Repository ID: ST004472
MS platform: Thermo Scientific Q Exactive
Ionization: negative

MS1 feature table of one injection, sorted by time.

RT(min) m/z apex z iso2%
13.84 145.050 1.9e5 - -
13.84 456.163 1.4e5 - -
13.84 335.065 1.1e5 - -
13.86 99.926 4.5e5 - -
13.86 159.939 4.4e5 - -
13.86 112.937 4.4e5 - -
13.86 117.928 4.4e5 - -
13.86 120.012 4.0e5 - -
13.86 101.024 3.8e5 - -
13.86 203.067 3.2e5 - -
13.86 247.093 3.1e5 - -
13.86 136.088 2.6e5 - -
13.86 180.078 2.2e5 - -
13.86 305.543 1.8e5 - -
13.86 258.038 1.5e5 - -
13.86 295.994 1.4e5 - -
13.86 214.147 1.4e5 - -
13.86 401.528 1.4e5 - -
13.86 410.002 1.4e5 - -
13.86 145.098 1.2e5 - -
13.89 302.533 5.3e5 - -
13.89 110.985 5.1e5 - -
13.89 342.070 4.9e5 - -
13.89 612.094 4.9e5 - -
13.89 78.959 4.3e5 - -
13.89 247.033 4.0e5 - -
13.89 281.107 3.7e5 - -
13.89 230.007 3.6e5 - -
13.89 242.070 3.6e5 - -
13.89 154.000 3.2e5 - -
13.89 272.065 2.9e5 - -
13.89 137.035 2.8e5 - -
13.89 154.123 2.7e5 - -
13.89 169.986 2.3e5 - -
13.89 204.986 2.1e5 - -
13.89 114.934 1.9e5 - -
13.89 261.049 1.8e5 - -
13.89 297.060 1.7e5 - -
13.89 285.049 1.2e5 - -
13.92 644.029 8.3e5 1 15
13.92 381.988 5.5e5 - -
13.92 281.978 4.1e5 - -
13.92 224.165 4.1e5 - -
13.92 172.001 3.5e5 - -
13.92 442.009 2.9e5 - -
13.92 650.049 2.7e5 - -
13.92 457.020 2.5e5 - -
13.92 243.038 2.3e5 - -
13.92 299.002 2.3e5 - -
13.92 742.006 2.2e5 - -
13.92 208.962 2.2e5 - -
13.92 299.989 2.1e5 - -
13.92 337.945 1.7e5 - -
13.92 379.144 1.4e5 - -
13.92 379.955 1.3e5 - -
13.92 609.083 1.3e5 - -
13.92 370.042 1.3e5 - -
13.92 647.038 1.3e5 - -
13.92 779.962 1.2e5 - -
13.92 566.122 1.1e5 - -
13.94 346.055 8.2e5 1 -
13.94 216.028 7.1e5 - -
13.94 134.943 5.5e5 - -
13.94 365.939 3.7e5 - -
13.94 397.966 2.3e5 - -
13.94 479.965 2.3e5 - -
13.94 289.995 2.3e5 - -
13.94 192.957 1.5e5 - -
13.94 189.051 1.5e5 - -
13.94 296.882 1.4e5 - -
13.94 301.947 1.3e5 - -
13.94 463.916 1.3e5 - -
13.94 495.942 1.2e5 - -
13.94 440.048 1.1e5 - -
13.97 252.039 6.5e5 - -
13.97 354.925 5.9e5 - -
13.97 686.810 5.5e5 1 54
13.97 143.970 3.5e5 - -
13.97 646.874 3.1e5 - -
13.97 268.947 2.7e5 - -
13.97 444.032 2.5e5 - -
13.97 784.787 1.5e5 - -
13.97 338.929 1.3e5 - -
13.97 388.911 1.3e5 - -
13.97 255.096 1.3e5 - -
13.97 350.016 1.3e5 - -
13.97 744.852 1.2e5 - -
13.97 168.066 1.1e5 - -
13.97 116.959 1.1e5 - -
14.00 550.877 8.6e5 - -
14.00 588.833 7.1e5 1 37
14.00 137.996 5.7e5 - -
14.00 430.844 4.9e5 - -
14.00 96.990 4.8e5 - -
14.00 648.852 4.3e5 - -
14.00 256.947 4.2e5 - -
14.00 526.823 4.2e5 - -
14.00 252.892 3.6e5 - -
14.00 308.795 3.2e5 - -
14.00 159.965 3.1e5 - -
14.00 552.875 2.9e5 - -
14.00 613.140 2.8e5 - -
14.00 492.835 2.6e5 - -
14.00 356.940 2.5e5 - -
14.00 386.836 2.4e5 - -
14.00 274.177 2.1e5 - -
14.00 394.859 2.1e5 - -
14.00 650.852 2.1e5 - -
14.00 624.800 2.1e5 - -
14.00 184.092 1.9e5 - -
14.00 448.846 1.9e5 - -
14.00 328.900 1.8e5 - -
14.00 528.820 1.8e5 - -
14.00 528.802 1.4e5 - -
14.00 651.095 1.2e5 - -
14.00 352.731 1.1e5 - -
14.00 356.922 1.1e5 - -
14.03 292.914 7.7e5 - -
14.03 212.957 6.1e5 - -
14.03 171.006 4.6e5 - -
14.03 98.964 3.3e5 - -
14.03 484.813 3.1e5 - -
14.03 350.869 2.9e5 - -
14.03 232.884 2.7e5 - -
14.03 97.977 2.7e5 - -
14.03 97.959 2.6e5 - -
14.03 234.891 2.4e5 - -
14.03 160.993 2.3e5 - -
14.03 160.949 2.3e5 - -
14.03 134.916 2.2e5 - -
14.03 79.957 1.9e5 - -
14.03 196.935 1.9e5 - -
14.03 468.782 1.7e5 - -
14.03 604.864 1.6e5 - -
14.03 288.859 1.5e5 - -
14.03 590.812 1.5e5 - -
14.03 401.130 1.4e5 - -
14.03 341.109 1.2e5 - -
14.05 157.055 9.3e5 - -
14.05 174.016 4.1e5 - -
14.05 707.000 4.0e5 - -
14.05 744.956 2.4e5 - -
14.05 263.097 1.8e5 - -
14.05 173.008 1.2e5 - -
14.05 334.838 1.2e5 - -
14.08 392.017 7.0e5 - -
14.08 252.485 6.4e5 - -
14.08 565.047 6.3e5 1 23
14.08 568.057 6.3e5 1 -
14.08 798.034 4.1e5 - -
14.08 700.057 3.6e5 - -
14.08 606.012 3.5e5 - -
14.08 858.054 3.3e5 - -
14.08 603.003 3.1e5 - -
14.08 570.063 2.9e5 - -
14.08 300.048 2.6e5 - -
14.08 543.934 2.5e5 - -
14.08 505.978 2.5e5 - -
14.08 429.972 2.5e5 - -
14.08 608.019 1.6e5 - -
14.08 675.986 1.4e5 - -
14.11 540.052 9.1e5 - -
14.11 375.038 8.5e5 1 -
14.11 376.022 6.0e5 - -
14.11 323.028 5.3e5 - -
14.11 578.008 3.9e5 - -
14.11 304.061 3.6e5 - -
14.11 337.054 3.0e5 - -
14.11 435.031 1.7e5 - -
14.11 307.114 1.6e5 - -
14.11 277.033 1.4e5 - -
14.14 93.046 9.3e5 - -
14.14 392.937 9.1e5 - -
14.14 434.947 8.2e5 - -
14.14 463.977 8.1e5 - -
14.14 134.047 7.6e5 - -
14.14 110.072 5.5e5 - -
14.14 284.098 4.9e5 - -
14.14 376.906 4.8e5 - -
14.14 313.080 3.8e5 - -
14.14 201.071 3.1e5 - -
14.14 215.032 3.0e5 - -
14.14 155.059 2.9e5 - -
14.14 287.099 2.8e5 - -
14.14 117.928 2.6e5 - -
14.14 179.132 2.4e5 - -
14.14 136.051 2.3e5 - -
14.14 490.914 2.3e5 - -
14.14 96.976 2.2e5 - -
14.14 178.962 2.2e5 - -
14.14 474.882 2.1e5 - -
14.14 99.926 2.1e5 - -
14.14 314.896 2.0e5 - -
14.14 216.919 1.7e5 - -
14.14 136.088 1.7e5 - -
14.14 532.924 1.6e5 - -
14.14 119.976 1.4e5 - -
14.14 162.893 1.4e5 - -
14.14 239.016 1.4e5 - -
14.14 76.970 1.3e5 - -
14.14 290.099 1.2e5 - -
14.16 360.932 6.7e5 - -
14.16 744.104 6.4e5 1 -
14.16 535.083 4.7e5 - -
14.16 474.939 4.7e5 - -
14.16 328.058 4.3e5 - -
14.16 87.009 4.2e5 - -
14.16 516.950 3.8e5 - -
14.16 196.994 3.1e5 - -
14.16 359.064 3.1e5 - -
14.16 225.061 2.6e5 - -
14.16 545.979 2.4e5 - -
14.16 125.024 2.4e5 - -
14.16 261.059 2.3e5 - -
14.16 251.989 2.1e5 - -
14.16 288.083 2.0e5 - -
14.16 334.125 1.8e5 - -
14.19 448.003 8.8e5 - -
14.19 585.046 6.0e5 - -
14.19 607.028 5.1e5 - -
14.19 442.934 5.1e5 - -
14.19 303.011 4.2e5 - -
14.19 300.001 4.1e5 - -
14.19 297.106 4.0e5 - -
14.19 420.971 3.2e5 - -
14.19 546.074 2.9e5 - -
14.19 292.020 2.8e5 - -
14.19 178.979 2.6e5 - -
14.19 166.983 2.4e5 - -
14.19 302.947 2.4e5 - -
14.19 200.945 1.8e5 - -
14.19 280.985 1.7e5 - -
14.19 214.033 1.6e5 - -
14.19 176.983 1.6e5 - -
14.19 113.024 1.5e5 - -
14.19 826.105 1.4e5 - -
14.19 227.064 1.4e5 - -
14.19 215.014 1.3e5 - -
14.19 649.099 1.2e5 - -
14.22 425.080 8.3e5 - -
14.22 120.016 6.5e5 - -
14.22 524.937 4.6e5 - -
14.22 601.008 3.7e5 - -
14.22 530.005 3.6e5 - -
14.22 258.047 3.5e5 - -
14.22 197.048 3.3e5 - -
14.22 268.041 3.2e5 - -
14.22 540.969 2.5e5 - -
14.22 466.953 2.1e5 - -
14.22 204.970 2.1e5 - -
14.22 384.950 2.0e5 - -
14.22 286.973 2.0e5 - -
14.22 176.044 2.0e5 - -
14.22 352.145 2.0e5 - -
14.22 598.953 1.8e5 - -
14.22 412.166 1.8e5 - -
14.22 121.040 1.4e5 - -
14.22 101.006 1.4e5 - -
14.24 582.979 7.8e5 1 -
14.24 524.994 7.0e5 - -
14.24 447.062 5.8e5 1 -
14.24 606.941 5.3e5 - -
14.24 182.012 5.1e5 - -
14.24 180.037 4.8e5 - -
14.24 318.068 3.9e5 - -
14.24 435.151 3.7e5 - -
14.24 688.944 3.1e5 - -
14.24 236.015 3.0e5 - -
14.24 568.984 2.7e5 - -
14.24 201.020 2.7e5 - -
14.24 265.074 2.5e5 - -
14.24 137.027 2.5e5 - -
14.24 770.947 2.5e5 - -
14.24 612.008 2.3e5 - -
14.24 548.955 2.2e5 - -
14.24 156.028 2.2e5 - -
14.24 606.997 2.1e5 - -
14.24 282.056 1.7e5 - -
14.24 352.213 1.7e5 - -
14.24 267.090 1.4e5 - -
14.26 142.996 9.0e5 - -
14.26 664.983 4.6e5 - -
14.26 368.976 3.7e5 - -
14.26 350.044 2.8e5 - -
14.26 680.956 2.5e5 - -
14.26 432.045 2.5e5 - -
14.26 495.172 2.3e5 - -
14.26 560.914 2.3e5 - -
14.26 140.798 1.3e5 - -
14.28 200.054 7.6e5 - -
14.28 487.001 6.0e5 - -
14.28 122.022 5.3e5 - -
14.28 478.911 3.6e5 - -
14.28 396.908 3.5e5 - -
14.28 642.917 2.2e5 - -
14.28 198.074 1.6e5 - -
14.28 119.058 1.4e5 - -
14.30 358.953 7.1e5 - -
14.30 203.032 1.8e5 - -
14.32 293.486 5.0e5 - -
14.32 693.064 4.9e5 - -
14.32 358.869 4.2e5 - -
14.32 671.082 3.9e5 - -
14.32 154.928 2.8e5 - -
14.32 647.928 2.7e5 - -
14.32 500.892 2.7e5 - -
14.32 544.038 2.0e5 - -
14.32 273.001 2.0e5 - -
14.34 97.000 8.2e5 - -
14.34 263.475 8.2e5 - -
14.34 386.942 8.0e5 - -
14.34 521.024 7.2e5 - -
14.34 480.023 6.6e5 - -
14.34 841.096 6.5e5 - -
14.34 418.890 4.8e5 - -
14.34 314.905 4.7e5 - -
14.34 458.000 4.6e5 - -
14.34 98.974 4.6e5 - -
14.34 775.066 4.4e5 - -
14.34 265.042 4.3e5 - -
14.34 336.887 4.3e5 - -
14.34 304.939 4.3e5 - -
14.34 191.020 4.1e5 - -
14.34 614.019 4.1e5 - -
14.34 176.936 3.8e5 - -
14.34 764.049 3.8e5 - -
14.34 562.026 3.6e5 - -
14.34 742.067 3.3e5 - -
14.34 491.014 3.0e5 - -
14.34 328.049 2.9e5 - -
14.34 503.037 2.9e5 - -
14.34 626.042 2.5e5 - -
14.34 225.994 2.5e5 - -
14.34 295.004 2.3e5 - -
14.34 164.957 1.7e5 - -
14.34 261.109 1.2e5 - -
14.34 582.896 1.2e5 - -
14.36 198.917 7.7e5 - -
14.36 573.016 4.8e5 - -
14.36 509.990 4.7e5 - -
14.36 532.982 4.2e5 - -
14.36 550.450 3.8e5 - -
14.36 609.959 3.7e5 - -
14.36 258.912 3.3e5 - -
14.36 283.028 3.2e5 - -
14.36 484.836 2.6e5 - -
14.36 735.939 2.1e5 - -
14.36 672.943 2.0e5 - -
14.36 365.181 2.0e5 - -
14.36 506.942 1.1e5 - -
14.39 238.910 8.0e5 - -
14.39 223.129 8.0e5 - -
14.39 440.872 7.5e5 - -
14.39 708.946 6.9e5 - -
14.39 522.874 5.1e5 - -
14.39 686.881 4.8e5 - -
14.39 509.448 4.8e5 2 -
14.39 604.877 4.7e5 - -
14.39 532.015 4.0e5 - -
14.39 280.921 3.9e5 - -
14.39 462.854 3.5e5 - -
14.39 302.902 3.4e5 - -
14.39 599.937 3.4e5 - -
14.39 655.020 3.3e5 - -
14.39 795.960 3.0e5 - -
14.39 768.883 3.0e5 - -
14.39 282.804 2.9e5 - -
14.39 730.845 2.9e5 - -
14.39 268.942 2.8e5 - -
14.39 517.933 2.4e5 - -
14.39 364.736 2.3e5 - -
14.39 751.912 2.2e5 - -
14.41 498.955 8.4e5 2 -
14.41 220.899 5.9e5 - -
14.41 468.446 5.2e5 - -
14.41 610.928 4.7e5 - -
14.41 487.923 4.1e5 - -
14.41 588.945 3.7e5 - -
14.41 160.962 3.7e5 - -
14.41 520.481 3.5e5 - -
14.41 834.913 3.4e5 - -
14.41 581.460 3.1e5 - -
14.41 547.944 2.7e5 - -
14.41 828.987 2.2e5 - -
14.43 648.924 7.6e5 - -
14.43 730.928 5.4e5 - -
14.43 774.891 5.3e5 - -
14.43 629.948 5.0e5 - -
14.43 812.930 5.0e5 - -
14.43 366.964 4.9e5 - -
14.43 856.895 4.7e5 - -
14.43 651.929 4.6e5 - -
14.43 528.924 4.2e5 - -
14.43 561.482 3.9e5 - -
14.43 479.479 3.7e5 - -
14.43 424.981 3.7e5 - -
14.43 692.888 3.6e5 - -
14.43 894.932 3.6e5 - -
14.43 544.856 3.4e5 - -
14.43 558.936 3.3e5 - -
